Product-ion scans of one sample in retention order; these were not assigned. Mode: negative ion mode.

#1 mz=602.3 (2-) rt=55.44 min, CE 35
528.4 2
549.3 2
558.3 6
579.3 100
584.3 1
1099.4 6

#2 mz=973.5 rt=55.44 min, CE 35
441.5 3
453.2 2
471.3 4
483.3 5
489.4 11
541.6 8
557.5 15
571.5 6
586.6 3
603.6 5
613.4 2
629.5 3
631.5 2
642.5 4
647.6 18
707.4 3
749.5 2
765.5 10
783.6 4
811.5 5
839.6 2
858.7 3
911.5 100
913.2 2
929.6 14
942.8 3
954.6 4
955.5 28

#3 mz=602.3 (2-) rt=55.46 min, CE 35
329.5 2
473.4 1
543.5 1
549.1 4
558.4 11
566.4 1
572.4 2
579.3 100
583.3 2
1099.5 6
1159.5 2

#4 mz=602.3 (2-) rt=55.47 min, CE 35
549.4 1
558.3 7
579.2 100
1099.6 5
1159.7 1

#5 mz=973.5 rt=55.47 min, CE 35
437.2 4
483.1 5
489.4 5
541.4 14
557.5 10
571.6 4
585.6 3
591.5 3
603.4 9
613.3 10
629.5 9
630.9 3
647.5 26
721.5 2
749.7 3
765.5 9
767.6 3
793.5 6
811.5 6
827.3 3
891.3 2
902.3 2
910.7 5
911.6 100
928.8 4
929.6 7
954.8 3
955.6 35

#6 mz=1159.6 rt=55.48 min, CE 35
605.8 5
606.6 5
720.5 5
750.3 6
764.4 8
852.0 5
872.6 9
882.4 6
908.5 7
925.4 11
926.4 27
927.5 17
950.6 8
967.5 9
968.5 48
969.4 15
996.6 8
1009.7 7
1010.5 24
1011.6 9
1013.9 7
1014.6 11
1032.6 4
1100.5 100
1101.6 33
1117.8 11
1118.5 93
1119.5 46

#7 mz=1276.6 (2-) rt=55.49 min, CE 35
1097.3 1
1117.6 5
1159.5 100
1160.6 3
1201.6 3
1351.7 4
1393.6 88
1394.7 3
1435.3 1
1435.9 3
1996.2 11

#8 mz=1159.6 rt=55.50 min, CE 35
605.5 7
606.4 5
720.5 6
764.4 10
864.4 6
870.3 5
871.5 5
872.5 4
882.4 4
908.4 10
925.4 5
926.5 18
927.5 10
950.6 7
967.4 6
968.5 41
969.4 18
996.5 12
1009.7 6
1010.5 25
1011.6 8
1014.6 17
1099.7 15
1100.5 70
1101.5 35
1117.6 9
1118.6 100
1119.7 39

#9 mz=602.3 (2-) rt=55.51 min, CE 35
549.1 2
558.4 7
579.2 100
579.9 4
1099.5 4

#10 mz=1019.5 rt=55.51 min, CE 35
495.1 8
522.4 9
523.5 11
620.6 20
641.3 6
705.4 17
706.5 33
714.8 8
728.1 26
731.4 28
741.6 7
821.7 6
859.0 18
890.4 5
901.3 24
923.1 5
939.5 3
944.1 4
959.9 16
973.0 48
975.5 6
981.3 27
983.3 27
988.4 14
994.8 8
1001.2 100
1001.9 20
1015.9 3

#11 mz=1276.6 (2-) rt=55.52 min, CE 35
1117.6 3
1118.7 1
1159.5 100
1160.5 42
1201.4 4
1351.5 4
1352.6 2
1393.6 94
1394.6 42
1435.5 2

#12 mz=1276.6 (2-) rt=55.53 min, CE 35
1117.5 4
1159.5 100
1160.6 7
1201.5 2
1202.5 1
1351.6 4
1393.5 96
1394.7 5
1435.4 1

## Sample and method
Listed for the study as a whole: food metagenome, blank sample
Acquired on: LTQ-FT (Thermo Fisher Scientific)
Sample: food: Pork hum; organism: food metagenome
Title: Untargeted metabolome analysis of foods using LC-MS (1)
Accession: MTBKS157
